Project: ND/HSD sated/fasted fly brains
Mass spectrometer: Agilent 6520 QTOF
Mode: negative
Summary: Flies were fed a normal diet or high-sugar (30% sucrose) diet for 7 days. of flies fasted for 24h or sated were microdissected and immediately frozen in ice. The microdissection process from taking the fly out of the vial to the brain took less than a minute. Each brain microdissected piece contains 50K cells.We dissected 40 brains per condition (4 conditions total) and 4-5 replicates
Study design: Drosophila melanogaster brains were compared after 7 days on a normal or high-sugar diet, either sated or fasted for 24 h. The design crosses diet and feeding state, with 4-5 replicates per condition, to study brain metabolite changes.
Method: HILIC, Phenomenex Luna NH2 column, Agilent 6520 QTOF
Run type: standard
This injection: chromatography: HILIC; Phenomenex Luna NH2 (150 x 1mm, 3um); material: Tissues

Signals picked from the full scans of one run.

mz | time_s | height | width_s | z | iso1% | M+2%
340.987 | 728 | 8.2e2 | 7 | - | - | -
440.943 | 728 | 7.5e2 | 29 | - | - | -
440.867 | 729 | 1.2e3 | 8 | - | - | -
824.723 | 729 | 7.7e2 | 34 | - | - | -
263.010 | 730 | 1.7e3 | 49 | - | - | -
322.887 | 730 | 9.2e2 | 14 | - | - | -
422.844 | 730 | 6.6e2 | 15 | - | - | -
318.922 | 730 | 6.4e2 | 12 | - | - | -
222.929 | 731 | 1.5e3 | 98 | - | - | -
178.980 | 731 | 1.1e3 | 13 | - | - | -
384.953 | 731 | 7.1e2 | 7 | - | - | -
296.917 | 731 | 6.6e2 | 18 | - | - | -
336.956 | 732 | 1.0e3 | 6 | - | - | -
256.924 | 733 | 1.0e3 | 8 | - | - | -
562.802 | 733 | 7.7e2 | 36 | - | - | -
316.881 | 733 | 6.9e2 | 40 | - | - | -
426.958 | 733 | 6.3e2 | 21 | - | - | -
214.934 | 733 | 6.2e2 | 7 | - | - | -
176.928 | 735 | 1.6e3 | 34 | - | - | -
292.896 | 735 | 1.1e3 | 36 | - | - | -
272.956 | 735 | 9.6e2 | 13 | - | - | -
546.837 | 735 | 6.5e2 | 12 | - | - | -
162.963 | 736 | 1.3e3 | 48 | - | - | -
344.954 | 736 | 1.2e3 | 16 | - | - | -
173.958 | 736 | 1.2e3 | 5 | - | - | -
288.898 | 736 | 7.9e2 | 10 | - | - | -
338.929 | 736 | 6.4e2 | 13 | - | - | -
258.986 | 737 | 1.5e3 | 73 | - | - | -
387.024 | 737 | 1.4e3 | 19 | - | - | -
336.960 | 737 | 1.1e3 | 23 | - | - | -
983.995 | 737 | 7.6e2 | 23 | - | - | -
231.005 | 737 | 7.5e2 | 26 | - | - | -
354.959 | 737 | 6.5e2 | 25 | - | - | -
492.990 | 738 | 7.4e2 | 39 | - | - | -
161.010 | 738 | 6.5e2 | 16 | - | - | -
450.978 | 739 | 8.2e2 | 23 | - | - | -
428.849 | 739 | 7.4e2 | 37 | - | - | -
462.924 | 740 | 8.2e2 | 7 | - | - | -
427.014 | 741 | 9.9e2 | 24 | - | - | -
304.931 | 741 | 8.2e2 | 10 | - | - | -
